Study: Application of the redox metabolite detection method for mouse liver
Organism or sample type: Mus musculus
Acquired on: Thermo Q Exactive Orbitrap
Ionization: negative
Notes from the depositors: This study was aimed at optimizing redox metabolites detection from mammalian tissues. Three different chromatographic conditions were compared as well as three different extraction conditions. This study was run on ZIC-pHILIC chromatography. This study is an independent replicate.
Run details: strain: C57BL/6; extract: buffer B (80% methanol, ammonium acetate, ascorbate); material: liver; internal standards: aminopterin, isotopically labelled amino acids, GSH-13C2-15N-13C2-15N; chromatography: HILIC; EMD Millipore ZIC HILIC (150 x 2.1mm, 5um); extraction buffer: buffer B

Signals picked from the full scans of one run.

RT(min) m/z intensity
9.93 78.959 4.7e5
9.93 402.987 4.0e5
9.93 365.003 3.9e5
9.93 134.047 1.7e5
9.93 537.016 1.5e5
9.95 401.026 3.4e5
9.95 192.988 6.0e5
9.98 229.012 1.6e6
9.98 170.999 1.5e5
10.00 426.023 1.9e6
10.00 495.042 8.2e5
10.00 143.108 8.1e5
10.00 89.024 7.4e5
10.00 191.020 4.4e5
10.00 363.034 4.3e5
10.00 73.029 1.8e5
10.04 117.019 2.7e6
10.04 91.022 5.4e5
10.08 147.030 8.8e5
10.11 323.029 3.8e6
10.11 606.075 2.0e6
10.11 129.019 3.7e5
10.15 302.534 6.8e5
10.15 487.100 3.2e5
10.15 164.057 2.3e5
10.15 628.059 2.2e5
10.15 357.104 2.2e5
10.15 345.011 2.1e5
10.15 96.970 2.1e5
10.22 89.024 5.9e5
10.22 135.971 5.9e5
10.26 90.971 2.3e5
10.33 172.958 4.0e5
10.33 156.943 1.6e5
10.37 369.022 3.4e5
10.37 173.016 1.9e5
10.39 347.040 2.3e6
10.48 193.035 7.2e5
10.48 89.024 6.3e5
10.48 115.077 3.8e5
10.55 322.045 1.8e5
10.59 91.022 5.5e5
10.59 140.012 4.0e5
10.62 133.014 5.2e6
10.62 105.019 1.0e6
10.62 115.004 5.0e5
10.66 259.022 2.1e6
10.66 96.970 2.0e6
10.66 78.959 3.5e5
10.66 355.089 2.1e5
10.66 216.929 2.0e5
10.66 174.947 1.6e5
10.66 87.045 1.5e5
10.68 333.060 3.4e5
10.70 194.947 1.8e5
10.77 105.019 6.6e5
10.77 75.009 2.1e5
10.81 115.076 3.5e5
10.84 289.033 1.5e6
10.84 91.022 5.6e5
10.84 228.997 1.6e5
10.86 423.023 3.6e5
10.88 135.030 6.8e6
10.88 207.015 1.4e6
10.88 179.056 3.8e5
10.88 445.054 2.1e5
10.90 394.965 4.3e5
10.92 135.971 6.3e5
10.92 286.060 2.0e5
10.97 565.049 8.5e5
10.99 176.020 2.0e5
10.99 282.020 1.9e5
10.99 505.989 1.8e5
10.99 402.996 1.5e5
11.06 89.025 5.9e5
11.10 78.959 1.7e5
11.13 91.022 5.6e5
11.13 286.061 2.0e5
11.15 362.051 1.6e6
11.17 121.030 3.2e5
11.17 309.507 1.6e5
11.17 384.033 1.6e5
11.24 742.072 2.4e5
11.26 286.060 2.0e5
11.28 259.023 3.5e6
11.32 115.077 3.7e5
11.34 425.081 3.0e5
11.35 135.971 5.8e5
11.54 135.971 6.5e5
11.54 91.022 5.3e5
11.54 172.958 3.7e5
11.61 286.061 3.8e5
11.61 195.051 2.7e5
11.61 124.007 2.4e5
11.61 175.025 1.8e5
11.65 254.982 2.2e5
11.68 88.988 2.7e5
11.72 143.108 7.5e5
11.72 96.960 1.9e5
11.79 94.981 2.0e6
